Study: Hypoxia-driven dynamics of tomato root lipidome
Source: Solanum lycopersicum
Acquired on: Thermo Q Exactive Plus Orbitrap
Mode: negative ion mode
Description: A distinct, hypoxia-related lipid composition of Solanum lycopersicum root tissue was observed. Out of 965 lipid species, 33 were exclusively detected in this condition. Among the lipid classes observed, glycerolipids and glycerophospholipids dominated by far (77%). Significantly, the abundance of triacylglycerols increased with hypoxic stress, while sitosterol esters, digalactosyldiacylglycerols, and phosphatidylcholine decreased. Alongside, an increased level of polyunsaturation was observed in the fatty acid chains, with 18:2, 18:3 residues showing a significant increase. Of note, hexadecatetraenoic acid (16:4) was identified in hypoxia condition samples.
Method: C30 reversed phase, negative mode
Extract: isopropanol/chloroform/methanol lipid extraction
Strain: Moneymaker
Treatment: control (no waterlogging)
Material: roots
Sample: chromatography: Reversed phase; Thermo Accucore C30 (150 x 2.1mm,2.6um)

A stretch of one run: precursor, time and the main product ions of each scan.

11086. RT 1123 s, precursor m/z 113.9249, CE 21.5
peak_mz = { 57.0330, 59.0487, 68.9942, 69.9976, 70.0284, 97.9299, 113.9249 };
intensity = { 2, 2, 53, 45, 1, 12, 100 };

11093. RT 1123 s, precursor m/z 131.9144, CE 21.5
peak_mz = { 99.9244, 100.9323, 115.9194 };
intensity = { 7, 6, 100 };

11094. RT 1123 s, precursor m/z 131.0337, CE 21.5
peak_mz = { 59.0124, 69.0331, 85.0644, 87.0436, 99.9242, 108.8998, 113.9249, 115.0286, 131.0337 };
intensity = { 6, 9, 19, 45, 39, 5, 100, 5, 24 };

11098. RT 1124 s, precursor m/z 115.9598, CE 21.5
peak_mz = { 99.9244 };
intensity = { 100 };

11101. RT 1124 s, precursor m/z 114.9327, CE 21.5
peak_mz = { 68.9942, 78.9210, 97.9299, 99.9243, 114.9327 };
intensity = { 14, 1, 10, 61, 100 };

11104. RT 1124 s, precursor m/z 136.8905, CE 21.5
peak_mz = { 61.0722, 93.0331, 113.8500, 136.8905 };
intensity = { 2, 20, 1, 100 };

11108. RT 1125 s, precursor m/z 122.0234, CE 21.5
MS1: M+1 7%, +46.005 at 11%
peak_mz = { 68.9671, 68.9713, 94.0284, 122.0235 };
intensity = { 41, 61, 43, 100 };

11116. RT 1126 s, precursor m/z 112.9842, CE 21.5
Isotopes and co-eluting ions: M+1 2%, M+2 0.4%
peak_mz = { 59.0487, 68.9942, 71.0352, 112.9842 };
intensity = { 2, 100, 1, 10 };

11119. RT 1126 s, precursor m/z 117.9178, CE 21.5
peak_mz = { 99.9243, 100.9245, 101.9230, 117.9177 };
intensity = { 100, 17, 5, 38 };

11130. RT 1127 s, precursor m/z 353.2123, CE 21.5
peak_mz = { 89.0376, 124.9847, 131.0772, 177.0935, 205.9129, 225.9345, 353.2123 };
intensity = { 2, 2, 2, 2, 2, 2, 100 };

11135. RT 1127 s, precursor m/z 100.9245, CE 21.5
peak_mz = { 99.9243, 100.8981, 100.9246, 100.9321, 100.9633 };
intensity = { 28, 1, 33, 100, 1 };

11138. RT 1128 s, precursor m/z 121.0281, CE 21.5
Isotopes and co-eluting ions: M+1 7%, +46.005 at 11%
peak_mz = { 62.0831, 72.8961, 94.0284, 121.0281 };
intensity = { 2, 2, 7, 100 };

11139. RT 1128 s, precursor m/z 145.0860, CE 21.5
peak_mz = { 83.0486, 99.0800, 99.9242, 100.9322, 101.0596, 101.9324, 115.9194, 116.9192, 116.9271, 145.0860 };
intensity = { 8, 2, 9, 76, 10, 7, 100, 9, 5, 2 };

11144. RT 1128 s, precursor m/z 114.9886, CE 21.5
peak_mz = { 59.0118, 68.9942, 71.0483, 85.8785, 97.9299, 99.9244, 114.9881 };
intensity = { 1, 16, 1, 1, 13, 100, 2 };

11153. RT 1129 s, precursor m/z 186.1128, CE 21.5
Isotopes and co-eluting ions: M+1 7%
peak_mz = { 59.0121, 97.0640, 125.0958, 127.8882, 142.0947, 142.8970, 143.0698, 158.8920, 186.1127 };
intensity = { 2, 2, 63, 3, 2, 11, 2, 18, 100 };

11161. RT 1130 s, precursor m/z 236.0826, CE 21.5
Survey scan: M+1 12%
peak_mz = { 91.9298, 103.9186, 107.9249, 133.9767, 174.0089, 176.0247, 178.0400, 203.9404, 204.9394, 236.0830 };
intensity = { 23, 27, 13, 10, 19, 78, 100, 19, 19, 25 };

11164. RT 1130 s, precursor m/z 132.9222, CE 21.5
peak_mz = { 100.9322, 115.9193, 116.9194, 132.9221 };
intensity = { 8, 100, 5, 22 };

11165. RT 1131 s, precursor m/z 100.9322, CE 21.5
peak_mz = { 70.9182, 100.9321 };
intensity = { 1, 100 };

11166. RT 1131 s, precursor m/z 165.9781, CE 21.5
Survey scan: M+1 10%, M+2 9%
peak_mz = { 134.0061, 165.9781 };
intensity = { 1, 100 };

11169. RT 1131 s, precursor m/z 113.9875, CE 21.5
peak_mz = { 57.0331, 59.0486, 68.9942, 69.9976, 76.0177, 97.9298, 113.9878 };
intensity = { 2, 3, 100, 79, 2, 27, 16 };

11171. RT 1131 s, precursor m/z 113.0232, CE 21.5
peak_mz = { 59.0488, 68.9942 };
intensity = { 1, 100 };

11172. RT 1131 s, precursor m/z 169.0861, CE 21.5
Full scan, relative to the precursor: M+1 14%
peak_mz = { 54.9842, 71.0488, 97.0645, 99.0441, 103.8660, 125.0594, 125.0958, 169.0860 };
intensity = { 3, 8, 8, 3, 3, 11, 100, 44 };

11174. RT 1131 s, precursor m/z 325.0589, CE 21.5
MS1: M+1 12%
peak_mz = { 68.9817, 123.0243, 137.1352, 162.0248, 163.0325, 175.8646, 325.0589 };
intensity = { 48, 2, 2, 29, 13, 2, 100 };

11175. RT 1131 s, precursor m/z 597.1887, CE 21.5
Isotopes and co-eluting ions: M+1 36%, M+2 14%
peak_mz = { 52.9744, 100.9323, 105.1086, 112.9843, 115.9194, 158.9745, 437.3831, 479.8160 };
intensity = { 4, 11, 3, 9, 36, 100, 4, 4 };

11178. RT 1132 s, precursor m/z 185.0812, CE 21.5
peak_mz = { 74.9796, 123.0801, 125.0959, 126.1579, 127.8886, 140.8987, 141.0910, 156.8938, 185.0817 };
intensity = { 5, 8, 25, 4, 4, 70, 84, 100, 50 };

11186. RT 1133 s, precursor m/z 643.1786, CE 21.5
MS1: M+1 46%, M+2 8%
peak_mz = { 100.9322, 115.9194, 158.9745, 267.0576, 605.5279 };
intensity = { 17, 44, 100, 3, 3 };

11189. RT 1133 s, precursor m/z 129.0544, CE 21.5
peak_mz = { 84.9373, 85.0278, 99.9244, 101.0231, 127.1662, 129.0546 };
intensity = { 19, 68, 100, 46, 13, 36 };

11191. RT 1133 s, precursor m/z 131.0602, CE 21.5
peak_mz = { 59.0124, 85.0280, 85.0644, 87.0437, 98.9377, 99.9244, 113.0232, 113.9249, 122.9167, 131.0605 };
intensity = { 3, 4, 15, 46, 9, 31, 5, 93, 4, 100 };

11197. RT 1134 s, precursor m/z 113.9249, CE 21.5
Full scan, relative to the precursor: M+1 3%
peak_mz = { 52.9716, 57.0330, 59.0487, 68.9943, 69.9976, 70.0281, 75.9643, 97.9298, 108.9675, 113.9249 };
intensity = { 1, 1, 2, 47, 44, 1, 1, 12, 1, 100 };

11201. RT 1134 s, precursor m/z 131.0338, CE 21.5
peak_mz = { 71.0330, 85.0644, 87.0437, 98.9376, 99.9246, 113.0227, 113.9249, 131.0338 };
intensity = { 22, 18, 42, 6, 32, 5, 100, 15 };
